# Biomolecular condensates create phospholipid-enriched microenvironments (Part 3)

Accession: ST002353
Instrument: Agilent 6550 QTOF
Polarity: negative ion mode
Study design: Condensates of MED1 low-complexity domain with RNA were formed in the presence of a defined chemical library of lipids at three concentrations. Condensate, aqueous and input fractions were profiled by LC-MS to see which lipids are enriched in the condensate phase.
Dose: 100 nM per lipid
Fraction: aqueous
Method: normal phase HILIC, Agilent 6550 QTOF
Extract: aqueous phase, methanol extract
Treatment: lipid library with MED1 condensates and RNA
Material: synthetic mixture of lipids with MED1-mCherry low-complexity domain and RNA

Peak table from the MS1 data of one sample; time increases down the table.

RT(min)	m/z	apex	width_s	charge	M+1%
10.16	405.158	3.0e4	14	-	-
10.16	351.220	2.6e4	13	-	-
10.16	242.987	2.4e4	17	-	-
10.18	269.248	3.2e4	19	-	-
10.18	156.003	2.5e4	16	-	-
10.19	132.924	3.1e4	18	-	-
10.19	154.950	3.0e4	16	-	-
10.19	94.981	2.6e4	18	-	-
10.19	294.890	2.2e4	7	-	-
10.19	619.171	2.1e4	5	-	-
10.21	207.139	2.9e4	18	-	-
10.21	253.000	2.5e4	16	-	-
10.21	341.005	2.4e4	15	-	-
10.21	373.010	2.4e4	14	-	-
10.22	241.217	2.8e4	18	-	-
10.24	312.855	3.0e4	9	-	-
10.26	342.004	2.7e4	15	-	-
10.26	552.966	2.6e4	6	-	-
10.37	416.963	3.7e4	6	-	-
10.37	415.963	3.2e4	4	-	-
10.42	589.182	3.6e4	4	-	-
10.49	297.092	3.7e4	8	-	-
10.54	261.073	3.2e4	5	-	-
10.55	60.017	3.5e4	6	-	-
10.55	174.954	3.1e4	4	-	-
10.90	203.104	3.0e4	7	-	-
11.05	100.968	3.9e4	19	-	-
11.05	141.067	3.4e4	6	-	-
11.05	185.057	2.8e4	4	-	-
11.05	285.914	2.5e4	8	-	-
11.09	238.912	3.9e4	17	-	-
11.09	344.882	3.0e4	13	-	-
11.13	342.886	3.8e4	18	-	-
11.13	282.919	3.6e4	18	-	-
11.13	283.918	2.7e4	8	-	-
11.22	289.273	3.5e4	12	-	-
11.22	561.032	2.5e4	10	-	-
11.23	175.073	3.5e4	5	-	-
11.23	144.975	3.2e4	33	-	-
11.28	123.044	3.5e4	109	-	-
11.32	417.066	3.4e4	42	-	-
11.33	119.035	2.6e4	4	-	-
11.35	156.998	2.9e4	56	-	-
11.37	142.980	2.9e4	36	-	-
11.55	919.227	2.8e4	37	-	-
11.70	203.946	3.6e4	44	-	-
11.70	141.017	3.1e4	92	-	-
11.76	174.952	3.3e4	169	-	-
11.86	200.950	3.3e4	60	-	-
11.93	115.921	3.6e4	181	-	-
12.21	919.227	2.6e4	13	-	-
12.24	96.976	3.0e4	126	-	-
12.28	119.035	2.6e4	5	-	-
13.09	261.073	3.1e4	213	-	-
13.30	96.976	2.5e4	6	-	-
13.80	350.914	2.6e4	12	-	-
13.81	123.044	2.6e4	10	-	-
13.93	380.905	2.5e4	9	-	-
14.18	1034.991	3.8e4	36	-	-
14.48	96.961	2.6e4	6	-	-
14.57	123.044	2.8e4	20	-	-
14.82	174.952	2.7e4	12	-	-
14.84	607.133	3.7e4	211	-	-
14.92	123.044	2.6e4	9	-	-
15.07	123.044	2.7e4	18	-	-
15.22	595.019	3.1e4	124	-	-
15.48	1034.991	3.2e4	11	-	-
15.62	261.073	2.5e4	14	-	-
16.00	123.044	2.8e4	12	-	-
16.16	185.083	2.9e4	10	-	-
16.36	487.050	3.7e4	197	-	-
16.46	379.909	3.5e4	74	-	-
16.49	373.009	2.6e4	12	-	-
16.51	440.872	3.0e4	51	-	-
16.68	483.882	2.7e4	28	-	-
17.07	261.073	2.8e4	34	-	-
17.14	123.043	3.5e4	77	-	-
17.34	273.891	1.9e4	14	-	-
17.35	468.014	1.1e4	16	-	-
17.39	317.042	1.1e4	9	-	-
17.39	161.021	9.1e3	13	-	-
17.40	340.001	3.1e4	27	-	-
17.40	453.998	2.6e4	19	-	-
17.40	277.146	8.8e3	39	-	-
17.40	418.031	7.8e3	24	-	-
17.42	127.076	3.1e4	24	-	-
17.42	325.168	1.6e4	23	-	-
17.42	417.072	1.2e4	16	-	-
17.44	170.082	1.7e4	17	-	-
17.44	419.174	1.5e4	28	-	-
17.44	257.139	1.2e4	26	-	-
17.44	737.047	1.2e4	104	-	-
17.44	130.994	8.6e3	33	-	-
17.45	379.252	8.7e3	18	-	-
17.47	186.085	8.9e3	20	-	-
17.47	209.934	7.4e3	10	-	-
17.47	283.118	7.2e3	13	-	-
17.47	297.280	6.6e3	27	-	-
17.47	180.990	5.9e3	9	-	-
17.47	376.987	5.9e3	20	-	-
17.49	144.993	1.7e4	41	-	-
17.49	227.092	1.4e4	16	-	-
17.49	302.929	6.9e3	16	-	-
17.49	75.009	6.7e3	11	-	-
17.49	115.076	6.5e3	21	-	-
17.49	154.062	5.7e3	9	-	-
17.49	224.948	5.3e3	6	-	-
17.49	269.102	5.2e3	12	-	-
17.49	169.964	5.2e3	7	-	-
17.49	197.959	5.1e3	14	-	-
17.50	461.964	3.7e4	38	1	22
17.50	210.932	2.6e4	16	-	-
17.50	68.996	2.3e4	117	-	-
17.50	73.029	1.5e4	24	-	-
17.50	222.954	1.3e4	10	-	-
17.50	117.929	1.1e4	19	-	-
17.50	293.891	1.1e4	23	-	-
17.50	118.993	9.5e3	50	-	-
17.50	278.184	9.5e3	46	-	-
17.50	308.192	7.4e3	27	-	-
17.50	324.919	5.8e3	4	-	-
17.50	234.979	5.7e3	17	-	-
17.50	281.173	5.4e3	11	-	-
17.50	230.990	5.1e3	8	-	-
17.50	164.986	4.3e3	6	-	-
17.52	310.902	3.7e4	34	1	23
17.52	276.969	3.3e4	16	1	18
17.52	286.912	3.0e4	14	-	-
17.52	561.112	1.7e4	16	1	39
17.52	481.156	1.5e4	18	-	-
17.52	288.909	1.3e4	14	-	-
17.52	425.999	7.9e3	23	-	-
17.52	185.155	6.2e3	20	-	-
17.52	151.077	5.2e3	7	-	-
17.52	575.128	5.0e3	9	-	-
17.52	274.934	5.0e3	5	-	-
17.52	225.078	4.8e3	6	-	-
17.52	272.995	4.8e3	9	-	-
17.52	347.066	4.7e3	6	-	-
17.54	130.945	2.4e4	118	-	-
17.54	272.884	1.8e4	19	-	-
17.54	543.967	1.6e4	45	1	33
17.54	268.981	7.8e3	8	-	-
17.54	437.023	6.9e3	15	-	-
17.54	352.859	6.3e3	11	-	-
17.54	306.908	6.1e3	14	-	-
17.54	280.965	5.7e3	13	-	-
17.54	211.974	5.1e3	11	-	-
17.54	225.019	5.0e3	7	-	-
17.54	157.088	4.8e3	6	-	-
17.54	352.216	4.1e3	5	-	-
17.55	359.046	2.7e4	19	-	-
17.55	235.954	2.6e4	16	-	-
17.55	100.934	1.7e4	106	-	-
17.55	269.248	1.4e4	107	-	-
17.55	545.117	7.7e3	11	-	-
17.55	158.940	6.6e3	15	-	-
17.55	279.160	6.1e3	16	-	-
17.55	543.102	5.9e3	7	-	-
17.55	211.097	5.6e3	9	-	-
17.55	408.994	5.2e3	10	-	-
17.55	351.010	4.6e3	8	-	-
17.57	354.946	1.6e4	17	-	-
17.57	233.980	9.4e3	21	-	-
17.57	156.946	8.8e3	57	-	-
17.57	351.221	8.5e3	24	-	-
17.57	430.836	6.5e3	13	-	-
17.57	364.889	6.5e3	7	-	-
17.57	278.962	5.5e3	9	-	-
17.57	372.867	4.7e3	10	-	-
17.57	482.157	4.6e3	6	-	-
17.59	313.931	3.0e4	17	-	-
17.59	368.963	1.2e4	15	-	-
17.59	315.929	9.1e3	23	-	-
17.59	294.981	8.6e3	56	-	-
17.59	326.993	8.0e3	29	-	-
17.59	373.062	7.2e3	15	-	-
17.59	159.066	7.1e3	24	-	-
17.59	249.186	5.9e3	15	-	-
17.59	256.967	5.5e3	10	-	-
17.59	235.098	4.4e3	10	-	-
17.59	367.176	4.4e3	10	-	-
17.60	132.924	1.4e4	105	-	-
17.60	415.109	1.0e4	21	-	-
17.60	249.973	8.2e3	22	-	-
17.60	294.890	7.6e3	15	-	-
17.60	143.072	7.1e3	27	-	-
17.62	391.908	8.2e3	13	-	-
17.62	346.036	6.7e3	13	-	-
17.62	72.993	6.7e3	16	-	-
17.64	267.123	5.9e3	17	-	-
17.64	429.124	5.7e3	12	-	-
17.64	374.894	5.7e3	17	-	-
17.64	328.945	5.1e3	7	-	-
17.64	178.994	4.9e3	10	-	-
17.65	179.071	5.3e3	13	-	-
17.67	327.947	8.9e3	19	-	-
17.67	300.968	5.7e3	11	-	-
17.68	227.040	6.8e3	30	-	-
17.70	340.925	6.2e3	18	-	-
17.70	120.960	5.9e3	20	-	-
17.72	142.996	6.6e3	20	-	-
17.75	143.108	7.7e3	22	-	-
17.77	110.994	1.5e4	106	-	-
17.77	359.036	1.0e4	38	-	-
17.77	337.050	6.4e3	28	-	-
17.78	90.986	1.7e4	109	-	-
17.78	129.092	5.8e3	23	-	-
17.82	256.236	1.1e4	102	-	-
17.83	96.977	2.7e4	118	-	-
17.85	109.997	1.4e4	107	-	-
17.85	315.067	1.2e4	41	-	-
17.85	182.986	7.4e3	10	-	-
17.92	181.009	2.5e4	78	-	-
17.97	236.141	2.5e4	119	-	-
17.97	255.963	7.2e3	45	-	-
17.98	440.035	9.7e3	90	-	-
17.98	83.011	9.7e3	88	-	-
17.98	197.081	6.4e3	6	-	-
18.00	522.896	6.8e3	7	-	-
18.02	427.017	9.6e3	55	-	-
18.03	336.050	2.7e4	118	-	-
18.03	369.192	8.2e3	95	-	-
18.05	190.999	1.2e4	100	-	-
18.05	603.037	1.2e4	58	-	-
18.07	119.035	2.2e4	124	-	-
18.07	431.065	1.7e4	95	-	-
18.07	265.109	1.4e4	98	-	-
18.07	195.139	1.1e4	96	-	-
18.08	127.002	3.1e4	83	-	-
18.08	521.035	3.0e4	63	-	-
18.08	390.036	2.0e4	91	-	-
18.08	405.187	1.0e4	71	-	-
18.08	395.244	7.9e3	93	-	-
18.08	337.051	6.6e3	17	-	-
18.10	195.025	1.8e4	80	-	-
18.10	252.133	8.4e3	96	-	-
18.11	440.948	1.6e4	73	-	-
18.11	249.149	1.5e4	99	-	-
18.13	551.032	1.8e4	50	-	-
18.15	685.040	7.6e3	34	-	-
18.15	653.405	7.0e3	11	-	-
18.16	44.997	1.9e4	108	-	-
18.16	258.989	1.4e4	98	-	-
18.16	470.032	9.1e3	41	-	-
18.18	305.135	2.9e4	11	-	-
18.18	504.997	1.3e4	57	-	-
18.21	336.964	2.4e4	96	-	-
18.21	113.993	1.1e4	93	-	-
18.21	375.179	9.2e3	91	-	-
18.21	513.068	8.5e3	70	-	-
18.21	522.897	6.6e3	13	-	-
18.26	263.012	2.5e4	67	-	-
18.26	340.993	2.4e4	96	-	-
18.26	213.038	2.1e4	101	-	-
18.26	422.994	1.5e4	68	-	-
18.26	655.420	1.3e4	100	-	-
18.28	522.951	9.8e3	65	-	-
18.30	323.148	8.6e3	43	-	-
18.31	358.032	1.6e4	101	-	-
18.31	500.915	6.9e3	45	-	-
18.33	358.946	2.5e4	87	-	-
18.33	225.144	1.4e4	106	-	-
18.33	255.962	7.8e3	42	-	-
18.35	277.028	1.2e4	75	-	-
18.36	183.064	1.2e4	95	-	-
18.36	219.102	1.1e4	97	-	-
18.36	143.108	8.9e3	68	-	-
18.38	418.912	1.1e4	96	-	-
18.38	418.967	1.1e4	86	-	-
18.38	280.964	7.5e3	31	-	-
18.40	391.173	2.2e4	109	-	-
18.40	61.018	2.2e4	114	-	-
18.41	340.925	7.8e3	16	-	-
18.43	1035.993	9.5e3	98	-	-
18.43	337.235	7.3e3	35	-	-
18.45	341.998	6.7e3	10	-	-
18.48	183.033	8.3e3	43	-	-
18.48	250.148	6.6e3	35	-	-
18.50	275.165	2.3e4	119	-	-
18.53	215.005	1.0e4	99	-	-
18.55	440.892	6.2e3	16	-	-
18.59	461.964	6.0e3	18	-	-
18.59	256.964	5.3e3	6	-	-
18.61	167.071	6.7e3	30	-	-
18.63	276.168	5.5e3	25	-	-
18.64	95.980	1.6e4	109	-	-
18.64	199.170	1.4e4	106	-	-
18.66	199.134	1.0e4	98	-	-
18.68	211.134	2.2e4	115	-	-
18.68	268.978	1.2e4	88	-	-
18.68	327.946	8.4e3	25	-	-
18.69	157.001	2.3e4	129	-	-
18.69	227.040	6.8e3	38	-	-
18.69	429.124	6.3e3	13	-	-
18.69	350.066	6.3e3	26	-	-
18.71	137.027	7.2e3	47	-	-
18.71	337.050	6.6e3	24	-	-
18.71	267.123	6.0e3	30	-	-
18.71	209.004	5.5e3	9	-	-
18.73	213.186	9.3e3	96	-	-
18.74	202.988	1.3e4	104	-	-
18.74	249.972	7.1e3	23	-	-
18.74	281.138	5.6e3	23	-	-
18.76	368.963	1.3e4	19	-	-
18.78	240.132	1.1e4	96	-	-
18.78	391.908	1.0e4	18	-	-
18.78	181.087	9.7e3	96	-	-
18.78	130.994	9.2e3	37	-	-
18.78	159.066	8.2e3	38	-	-
18.78	328.945	7.2e3	24	-	-
18.78	182.984	6.5e3	11	-	-
18.79	207.139	3.6e4	176	-	-
18.79	313.931	3.3e4	22	-	-
18.79	241.217	1.6e4	107	-	-
18.81	396.930	2.0e4	107	-	-
18.81	195.066	1.1e4	99	-	-
18.81	364.890	7.3e3	13	-	-
18.81	365.236	5.6e3	21	-	-
18.83	314.928	3.8e4	154	1	27
18.83	354.945	1.8e4	22	-	-
18.83	227.129	1.2e4	104	-	-
18.83	351.220	1.1e4	37	-	-
18.83	415.109	1.0e4	27	-	-
18.83	373.062	7.2e3	22	-	-
18.83	142.996	7.1e3	29	-	-
18.84	251.093	3.1e4	60	-	-
18.84	155.948	1.4e4	104	-	-
18.84	294.981	9.2e3	38	-	-
18.84	437.023	8.6e3	20	-	-
18.84	234.979	6.7e3	21	-	-
18.84	129.092	5.8e3	24	-	-
18.86	367.212	1.7e4	109	-	-
18.86	265.144	1.7e4	112	-	-
18.86	311.902	1.2e4	27	-	-
18.86	324.920	7.6e3	22	-	-
18.86	281.174	6.8e3	25	-	-
18.86	280.960	6.6e3	10	-	-
18.86	230.989	6.0e3	13	-	-
18.86	224.948	6.0e3	12	-	-
18.88	131.035	3.6e4	147	-	-
18.88	168.989	1.6e4	105	-	-
18.88	545.117	1.1e4	18	-	-
18.88	208.142	7.9e3	30	-	-
18.88	256.959	6.8e3	10	-	-
18.88	261.010	6.6e3	17	-	-
18.88	218.989	5.3e3	13	-	-
18.89	234.158	3.8e4	166	-	-
18.89	115.921	3.4e4	134	-	-
18.89	359.046	3.3e4	26	1	23
18.89	246.994	3.0e4	117	-	-
18.89	286.912	2.8e4	20	-	-
18.89	235.953	2.6e4	23	-	-
18.89	269.139	2.5e4	117	1	20
18.89	244.984	2.3e4	122	-	-
18.89	272.883	2.0e4	25	-	-
18.89	73.029	1.8e4	27	-	-
18.89	162.983	1.8e4	109	-	-
18.89	227.202	1.7e4	110	-	-
18.89	42.999	1.7e4	109	-	-
18.89	288.909	1.4e4	21	-	-
18.89	170.019	1.2e4	102	-	-
18.89	197.155	1.1e4	100	-	-
18.89	156.945	9.7e3	36	-	-
18.89	237.147	8.5e3	99	-	-
18.89	143.072	8.3e3	27	-	-
18.89	277.969	7.1e3	6	-	-
18.89	575.128	6.5e3	11	-	-
18.89	178.997	5.9e3	10	-	-
18.89	253.108	5.6e3	16	-	-
18.89	341.097	5.5e3	10	-	-
18.89	278.959	5.4e3	11	-	-
18.89	252.096	5.4e3	14	-	-
18.91	237.113	2.8e4	48	-	-
18.91	370.868	2.7e4	47	-	-
18.91	129.056	1.6e4	103	-	-
18.91	980.016	1.5e4	109	-	-
18.91	222.953	1.5e4	19	-	-
18.91	498.153	1.5e4	22	1	49
18.91	372.867	6.0e3	19	-	-
18.91	293.946	5.5e3	9	-	-
18.91	105.017	5.5e3	7	-	-
18.91	300.928	5.2e3	5	-	-
18.91	496.889	5.0e3	15	-	-
18.93	242.148	2.7e4	124	-	-
18.93	481.156	1.7e4	23	1	34
18.93	267.086	1.5e4	102	-	-
18.93	194.989	1.5e4	103	-	-
18.93	293.891	1.3e4	26	-	-
18.93	157.124	1.0e4	99	-	-
18.93	118.993	9.5e3	46	-	-
18.93	75.009	7.7e3	16	-	-
18.93	239.091	7.1e3	23	-	-
18.93	302.992	6.1e3	7	-	-
18.93	192.992	5.5e3	15	-	-
18.94	241.109	2.0e4	115	-	-
18.94	153.056	1.9e4	37	-	-
18.94	561.113	1.8e4	22	1	37
18.94	137.992	1.5e4	106	-	-
18.94	231.175	1.5e4	22	-	-
